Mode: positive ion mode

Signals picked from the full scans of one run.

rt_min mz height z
1.39 219.153 2.2e3 -
1.39 325.915 3.7e3 -
1.39 264.900 2.2e3 -
1.40 289.927 4.3e3 -
1.40 239.966 4.3e3 -
1.40 229.139 2.6e3 -
1.41 137.970 3.6e3 -
1.41 145.005 3.5e3 -
1.41 255.942 8.8e3 -
1.41 185.114 6.6e3 -
1.42 202.011 3.6e3 -
1.42 202.015 4.2e3 -
1.43 230.889 2.7e3 -
1.44 290.945 9.1e3 -
1.44 255.945 8.6e3 -
1.44 126.994 4.3e3 -
1.44 279.092 5.3e3 1
1.44 249.918 2.8e3 -
1.45 274.961 3.7e3 -
1.45 220.166 4.3e3 -
1.45 129.979 4.0e3 -
1.45 279.910 3.5e3 -
1.45 307.910 3.3e3 -
1.45 229.139 2.3e3 -
1.45 153.002 2.0e3 -
1.46 302.928 2.1e3 -
1.46 282.903 2.5e3 -
1.46 302.923 2.2e3 -
1.47 241.979 3.8e3 -
1.47 266.878 2.9e3 -
1.48 279.092 5.5e3 -
1.48 322.055 4.3e3 -
1.48 174.048 2.3e3 -
1.49 284.099 6.4e3 -
1.50 371.049 5.9e3 -
1.50 119.034 4.8e3 -
1.50 154.020 2.6e3 -
1.50 193.003 3.6e3 -
1.50 269.086 3.6e3 -
1.50 412.075 3.0e3 -
1.50 388.039 2.7e3 -
1.51 429.066 3.4e3 -
1.51 482.997 2.3e3 -
1.51 176.553 4.8e3 -
1.52 220.872 1.0e4 -
1.52 350.833 9.9e3 -
1.52 231.907 9.4e3 -
1.52 368.844 6.7e3 -
1.52 222.905 3.2e3 -
1.52 427.999 3.1e3 -
1.53 255.945 8.3e3 -
1.53 176.988 2.3e3 -
1.53 249.918 2.2e3 -
1.53 185.023 5.9e3 -
1.53 271.916 2.3e3 -
1.54 247.163 2.4e3 -
1.54 216.086 3.4e3 -
1.55 177.951 7.8e3 -
1.55 282.903 2.3e3 -
1.55 263.932 2.2e3 -
1.56 124.087 2.0e3 -
1.58 255.942 8.4e3 -
1.58 249.918 2.4e3 -
1.58 202.011 3.9e3 -
1.58 146.978 3.2e3 -
1.58 266.878 2.8e3 -
1.58 229.139 2.3e3 -
1.59 195.960 4.9e3 -
1.59 126.994 4.2e3 -
1.59 309.936 2.1e3 -
1.60 236.999 3.8e3 -
1.60 256.954 2.2e3 -
1.60 236.995 3.8e3 -
1.60 146.974 3.4e3 -
1.61 129.979 4.0e3 -
1.62 216.086 3.3e3 -
1.64 146.976 3.6e3 -
1.64 137.970 3.3e3 -
1.64 219.153 2.2e3 -
1.64 309.940 2.1e3 -
1.64 176.985 2.0e3 -
1.65 279.910 3.4e3 -
1.65 317.052 2.3e3 -
1.66 218.974 4.8e3 -
1.66 237.074 3.9e3 -
1.67 171.993 2.7e3 -
1.68 185.114 5.8e3 -
1.68 272.936 5.7e3 -
1.68 263.928 2.3e3 -
1.68 156.963 2.3e3 -
1.69 173.077 1.1e4 -
1.69 236.999 4.0e3 -
1.70 176.556 4.4e3 -
1.70 274.965 3.9e3 -
1.70 291.963 2.9e3 -
1.70 275.987 2.0e3 -
1.71 204.044 2.7e3 -
1.71 229.139 2.4e3 -
1.72 216.086 2.8e3 -
1.72 220.023 8.1e3 -
1.72 272.933 5.1e3 -
1.72 255.006 3.6e3 -
1.72 108.537 2.6e3 -
1.74 290.945 9.2e3 -
1.74 308.955 2.8e3 -
1.74 338.949 2.0e3 -
1.74 79.018 7.8e3 -
1.74 147.990 2.9e3 -
1.75 118.122 1.1e4 -
1.75 203.034 1.0e4 -
1.75 215.092 7.8e3 -
1.75 185.559 4.0e3 -
1.75 309.936 2.1e3 -
1.76 255.945 8.8e3 -
1.76 307.905 3.3e3 -
1.76 230.889 2.1e3 -
1.76 162.006 5.0e3 -
1.77 187.056 6.1e3 -
1.78 176.557 4.5e3 -
1.79 229.139 2.4e3 -
1.80 216.086 3.0e3 -
1.80 920.268 2.1e3 2
1.80 257.975 8.2e3 -
1.80 302.928 2.6e3 -
1.80 178.995 2.3e3 -
1.81 249.918 2.5e3 -
1.82 289.931 3.7e3 -
1.82 413.900 2.1e3 3
1.82 145.004 3.8e3 -
1.82 255.010 3.3e3 -
1.83 417.202 5.2e3 -
1.83 126.990 4.5e3 -
1.85 246.206 7.2e3 -
1.85 271.916 2.6e3 -
1.85 289.927 3.5e3 -
1.85 279.910 2.9e3 -
1.86 263.928 2.3e3 -
1.86 255.945 1.1e4 -
1.86 351.164 5.7e3 2
1.86 309.664 3.7e3 -
1.86 302.924 2.7e3 -
1.87 126.989 4.8e3 -
1.87 255.006 3.7e3 -
1.87 268.103 2.9e3 -
1.87 218.974 4.9e3 -
1.87 346.031 2.3e3 -
1.87 252.110 2.0e3 -
1.88 249.915 2.4e3 -
1.88 177.952 6.7e3 -
1.88 136.061 5.5e3 -
1.89 247.167 6.7e3 1
1.89 152.056 4.2e3 -
1.89 216.083 2.6e3 -
1.89 992.290 2.3e3 2
1.89 124.086 5.7e3 -
1.90 236.995 3.9e3 -
1.90 263.068 3.6e3 -
1.90 255.942 1.0e4 -
1.90 258.130 2.1e3 -
1.91 301.997 2.7e3 -
1.91 204.043 2.5e3 -
1.91 93.069 2.4e3 -
1.91 456.192 2.2e3 -
1.91 302.461 2.1e3 -
1.91 95.049 1.1e4 1
1.91 246.206 1.1e4 -
1.91 149.058 6.6e3 -
1.91 267.029 4.2e3 -
1.91 333.991 3.5e3 -
1.91 241.979 3.4e3 -
1.91 119.071 2.2e3 -
1.91 77.039 2.1e3 -
1.92 91.054 3.4e3 -
1.92 258.133 2.0e3 -
1.92 356.060 2.2e3 -
1.92 461.478 2.1e3 -
1.93 461.728 2.3e3 -
1.93 218.974 4.9e3 -
1.93 153.002 2.5e3 -
1.94 367.147 5.9e3 1
1.94 302.929 2.8e3 -
1.94 272.936 7.4e3 -
1.95 236.999 4.0e3 -
1.95 216.086 2.6e3 -
1.96 220.023 5.4e3 -
1.96 271.916 2.6e3 -
1.96 236.995 4.3e3 -
1.96 116.052 3.5e3 -
1.97 167.549 3.7e3 -
1.97 75.026 2.5e3 -
1.97 255.006 3.6e3 -
1.97 173.076 2.8e3 -
1.98 218.977 4.8e3 -
1.98 289.922 3.1e3 -
1.98 189.961 2.8e3 -
1.98 272.933 6.7e3 -
1.98 216.089 2.2e3 -
1.99 282.903 3.4e3 -
1.99 229.142 2.5e3 -
2.00 202.013 6.3e3 -
